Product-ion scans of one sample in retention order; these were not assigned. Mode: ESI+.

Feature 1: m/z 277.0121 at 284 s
115.055 0.07; 116.063 0.07; 119.088 0.05; 141.071 0.08; 144.059 0.07; 147.080 0.06; 161.063 0.10; 175.076 0.05; 190.061 0.17; 201.093 0.05; 203.070 1.00; 204.075 0.24; 218.091 0.06; 219.096 0.05

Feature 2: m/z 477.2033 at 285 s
99.887 0.09; 149.068 0.09; 156.091 0.11; 160.089 0.11; 180.979 0.09; 184.079 0.14; 199.000 0.09; 208.939 0.12; 250.177 1.00; 252.192 0.11; 273.092 0.09; 318.822 0.10; 361.199 0.09; 402.990 0.09

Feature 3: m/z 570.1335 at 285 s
121.065 1.00; 159.124 0.28; 197.087 0.28; 204.939 0.25; 282.884 0.25; 317.161 0.23; 319.832 0.32; 334.162 0.23; 368.689 0.27; 417.982 0.37; 423.046 0.25; 487.148 0.25; 490.087 0.27; 503.086 0.34

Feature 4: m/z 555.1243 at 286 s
121.066 1.00; 122.069 0.26; 124.081 0.21; 154.081 0.24; 241.118 0.29; 250.173 0.20; 253.160 0.21; 281.148 0.23; 312.922 0.24; 319.163 0.35; 320.159 0.21; 328.150 0.22; 438.833 0.22; 485.432 0.24

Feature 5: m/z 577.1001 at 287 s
102.071 0.62; 113.104 0.61; 192.971 0.48; 207.053 0.56; 271.106 0.51; 331.026 0.62; 351.204 0.52; 412.224 1.00; 436.114 0.54; 453.665 0.49; 546.272 0.48; 552.256 0.67; 559.294 0.67; 563.250 0.56

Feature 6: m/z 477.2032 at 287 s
156.942 0.09; 184.093 0.14; 193.043 0.12; 249.074 0.19; 249.899 0.11; 250.177 1.00; 251.178 0.17; 252.181 0.10; 320.829 0.12; 323.068 0.09; 351.081 0.11; 380.969 0.12; 389.320 0.10; 461.182 0.13

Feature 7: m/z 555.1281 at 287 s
121.066 1.00; 121.093 0.14; 154.083 0.12; 157.819 0.13; 189.087 0.22; 195.064 0.12; 225.160 0.10; 246.013 0.14; 251.191 0.16; 331.222 0.10; 381.121 0.14; 392.097 0.11; 394.861 0.16; 488.036 0.13

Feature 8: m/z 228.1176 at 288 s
95.089 0.46; 101.947 0.46; 105.075 0.77; 109.103 1.00; 120.966 0.35; 121.095 0.38; 123.118 0.59; 134.923 0.48; 145.928 0.40; 168.924 0.37; 172.105 0.37; 184.973 0.57

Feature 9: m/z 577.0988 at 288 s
133.098 0.52; 225.163 0.57; 226.907 0.50; 249.069 0.58; 340.170 0.47; 350.157 0.56; 351.144 0.55; 353.794 0.51; 358.326 0.42; 394.203 0.49; 412.213 1.00; 433.960 0.47; 440.226 0.75; 470.158 0.45

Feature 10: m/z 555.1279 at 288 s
121.066 1.00; 122.067 0.15; 125.114 0.15; 183.922 0.12; 184.087 0.14; 199.095 0.13; 253.164 0.15; 281.152 0.12; 305.968 0.12; 312.932 0.14; 313.097 0.13; 319.161 0.14; 320.166 0.11; 515.116 0.17

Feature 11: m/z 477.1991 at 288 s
131.053 0.13; 135.011 0.10; 181.153 0.12; 183.944 0.10; 226.964 0.10; 227.144 0.14; 249.076 0.19; 250.178 1.00; 251.071 0.12; 251.179 0.17; 276.116 0.10; 351.080 0.10; 353.101 0.11; 409.178 0.09

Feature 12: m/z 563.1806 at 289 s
250.182 0.64; 251.181 0.64; 265.758 0.63; 273.177 0.74; 280.119 0.77; 295.142 0.69; 321.250 0.83; 362.968 0.73; 364.015 0.66; 371.860 0.80; 382.377 1.00; 428.850 0.77; 443.909 0.70; 561.466 0.66

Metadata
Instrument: maXis
Study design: Spectral library of NIH Natural Product Library compounds, each acquired as a single pure compound at 10 µM in methanol by LC-MS/MS. There is no biological comparison; the runs serve as reference spectra.
This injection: method: Bruker maXis qTOF, positive ESI, C18 reversed phase LC-MS/MS; material: natural product library compound MLS001146603; run type: standard
Title: NIH Natural Products Library
Repository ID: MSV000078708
